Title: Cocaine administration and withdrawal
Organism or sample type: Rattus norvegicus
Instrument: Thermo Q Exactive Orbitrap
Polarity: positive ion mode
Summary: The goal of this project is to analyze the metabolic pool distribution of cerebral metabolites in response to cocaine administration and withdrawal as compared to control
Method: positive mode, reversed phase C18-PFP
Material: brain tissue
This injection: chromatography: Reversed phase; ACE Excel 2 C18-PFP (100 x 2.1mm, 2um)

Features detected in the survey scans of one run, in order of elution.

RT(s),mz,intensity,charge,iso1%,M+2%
38,483.9,3.9e4,-,-,-
38,636.0,3.9e4,-,-,-
38,702.6,3.9e4,-,-,-
38,487.7,3.9e4,-,-,-
38,617.9,3.8e4,-,-,-
38,513.8,3.8e4,-,-,-
38,833.8,3.8e4,-,-,-
38,886.5,3.6e4,-,-,-
38,859.6,3.6e4,-,-,-
38,598.2,3.6e4,-,-,-
38,569.8,3.5e4,-,-,-
38,908.6,3.5e4,-,-,-
38,329.0,3.5e4,-,-,-
38,522.0,3.4e4,-,-,-
38,659.7,3.4e4,-,-,-
38,690.9,3.4e4,-,-,-
38,467.9,3.3e4,-,-,-
38,778.9,3.3e4,-,-,-
38,136.3,3.3e4,-,-,-
38,625.9,3.3e4,-,-,-
38,689.9,3.2e4,-,-,-
38,938.4,3.2e4,-,-,-
38,932.5,3.1e4,-,-,-
38,701.9,2.9e4,-,-,-
38,791.5,2.8e4,-,-,-
38,980.6,2.8e4,-,-,-
38,570.6,2.7e4,-,-,-
38,774.5,2.4e4,-,-,-
38,853.2,2.4e4,-,-,-
39,801.0,1.1e5,-,-,-
39,930.1,9.7e4,-,-,-
39,884.3,9.5e4,-,-,-
39,923.4,9.0e4,1,66,-
39,881.1,8.5e4,-,-,-
39,757.5,8.3e4,1,33,-
39,879.0,8.1e4,1,46,-
39,820.7,8.1e4,-,-,-
39,933.6,7.6e4,-,-,-
39,862.0,7.5e4,1,62,-
39,689.2,7.3e4,-,-,-
39,903.1,7.2e4,1,49,-
39,780.1,6.7e4,1,69,-
39,810.3,6.6e4,-,-,-
39,985.0,6.5e4,-,-,-
39,958.3,6.3e4,-,-,-
39,910.3,6.2e4,1,75,-
39,814.7,6.1e4,1,48,-
39,953.6,6.1e4,1,60,-
39,805.0,6.1e4,-,-,-
39,871.6,6.1e4,1,45,-
39,866.6,6.1e4,1,81,-
39,997.5,6.0e4,-,-,-
39,962.5,5.9e4,1,57,-
39,530.0,5.8e4,-,-,-
39,803.7,5.7e4,-,-,-
39,891.6,5.7e4,-,-,-
39,976.8,5.7e4,1,47,-
39,813.8,5.6e4,-,-,-
39,563.6,5.6e4,-,-,-
39,926.0,5.6e4,1,86,-
39,553.8,5.4e4,-,-,-
39,735.5,5.4e4,-,-,-
39,928.9,5.4e4,-,-,-
39,850.6,5.3e4,-,-,-
39,744.5,5.3e4,-,-,-
39,650.0,5.2e4,1,52,-
39,796.4,5.1e4,-,-,-
39,760.7,5.0e4,-,-,-
39,687.2,5.0e4,-,-,-
39,922.2,5.0e4,-,-,-
39,845.7,5.0e4,-,-,-
39,868.3,5.0e4,1,76,-
39,987.8,4.9e4,-,-,-
39,913.2,4.9e4,-,-,-
39,768.7,4.9e4,-,-,-
39,654.0,4.9e4,-,-,-
39,734.6,4.8e4,-,-,-
39,791.0,4.8e4,-,-,-
39,826.8,4.8e4,-,-,-
39,854.4,4.8e4,-,-,-
39,218.1,4.6e4,-,-,-
39,552.7,4.6e4,-,-,-
39,787.2,4.6e4,-,-,-
39,828.9,4.5e4,-,-,-
39,765.5,4.5e4,-,-,-
39,802.5,4.5e4,-,-,-
39,955.2,4.5e4,1,80,-
39,609.5,4.5e4,-,-,-
39,825.7,4.5e4,-,-,-
39,764.4,4.5e4,-,-,-
39,620.4,4.4e4,-,-,-
39,606.1,4.3e4,-,-,-
39,518.9,4.3e4,-,-,-
39,532.1,4.3e4,-,-,-
39,721.6,4.2e4,-,-,-
39,828.0,4.2e4,-,-,-
39,916.7,4.2e4,-,-,-
39,539.0,4.2e4,-,-,-
39,688.0,4.2e4,-,-,-
39,568.3,4.2e4,-,-,-
39,720.5,4.2e4,-,-,-
39,876.9,4.1e4,-,-,-
39,989.2,4.0e4,-,-,-
39,572.3,4.0e4,-,-,-
39,742.0,3.9e4,-,-,-
39,743.5,3.9e4,-,-,-
39,538.2,3.8e4,-,-,-
39,819.2,3.8e4,-,-,-
39,675.3,3.7e4,-,-,-
39,960.3,3.7e4,-,-,-
39,557.9,3.7e4,-,-,-
39,905.0,3.7e4,-,-,-
39,844.1,3.7e4,-,-,-
39,808.9,3.6e4,-,-,-
39,669.4,3.6e4,-,-,-
39,753.7,3.5e4,-,-,-
39,600.4,3.4e4,-,-,-
39,549.9,3.4e4,-,-,-
39,485.9,3.3e4,-,-,-
39,937.8,3.2e4,-,-,-
39,786.4,3.2e4,-,-,-
39,780.7,3.2e4,-,-,-
39,855.8,3.2e4,-,-,-
39,738.5,3.2e4,-,-,-
39,636.5,3.2e4,-,-,-
39,812.7,3.2e4,-,-,-
39,637.3,3.1e4,-,-,-
39,974.6,3.1e4,-,-,-
39,556.7,3.1e4,-,-,-
39,179.2,3.0e4,-,-,-
39,775.1,3.0e4,-,-,-
39,942.5,3.0e4,-,-,-
39,589.8,3.0e4,-,-,-
39,604.8,3.0e4,-,-,-
39,725.3,2.9e4,-,-,-
39,561.0,2.8e4,-,-,-
39,626.8,2.7e4,-,-,-
39,549.2,2.7e4,-,-,-
39,724.4,2.6e4,-,-,-
39,337.2,9.6e4,-,-,-
39,201.2,8.7e4,-,-,-
39,254.1,8.6e4,-,-,-
39,465.9,7.5e4,1,40,-
39,315.9,7.2e4,-,-,-
39,939.6,7.2e4,1,45,-
39,318.1,6.9e4,-,-,-
39,219.2,6.8e4,-,-,-
39,590.9,6.5e4,-,-,-
39,864.3,5.8e4,-,-,-
39,895.7,5.4e4,-,-,-
39,889.1,5.3e4,-,-,-
39,834.8,5.3e4,-,-,-
39,914.1,5.3e4,-,-,-
39,806.2,5.2e4,1,81,-
39,843.5,5.1e4,-,-,-
39,819.7,5.0e4,-,-,-
39,993.7,4.9e4,-,-,-
39,840.1,4.9e4,-,-,-
39,856.6,4.8e4,1,81,-
39,623.0,4.8e4,-,-,-
39,950.6,4.6e4,-,-,-
39,710.7,4.6e4,-,-,-
39,717.9,4.5e4,-,-,-
39,926.6,4.5e4,-,-,-
39,673.7,4.5e4,-,-,-
39,862.3,4.4e4,-,-,-
39,842.4,4.4e4,-,-,-
39,657.7,4.4e4,-,-,-
39,761.8,4.4e4,1,76,-
39,965.7,4.3e4,1,88,-
39,810.9,4.2e4,-,-,-
39,954.0,4.2e4,-,-,-
39,707.1,4.1e4,-,-,-
39,681.1,4.1e4,-,-,-
39,658.9,4.1e4,-,-,-
39,697.9,4.0e4,-,-,-
39,647.7,4.0e4,-,-,-
39,973.2,4.0e4,-,-,-
39,799.4,3.9e4,-,-,-
39,972.6,3.5e4,-,-,-
39,869.9,3.5e4,-,-,-
39,763.8,3.5e4,-,-,-
39,868.8,3.4e4,-,-,-
39,944.5,3.4e4,-,-,-
39,575.5,3.3e4,-,-,-
39,759.7,3.1e4,-,-,-
39,990.9,3.0e4,-,-,-
39,921.8,3.0e4,-,-,-
39,851.2,2.9e4,-,-,-
39,454.8,1.0e5,-,-,-
39,664.7,9.6e4,-,-,-
39,524.1,9.4e4,1,41,-
39,915.1,8.3e4,-,-,-
39,821.7,7.2e4,-,-,-
39,946.9,7.0e4,1,56,-
39,481.8,6.8e4,1,33,-
39,138.8,6.6e4,-,-,-
39,539.7,5.9e4,-,-,-
39,92.2,5.8e4,-,-,-
39,680.7,5.7e4,-,-,-
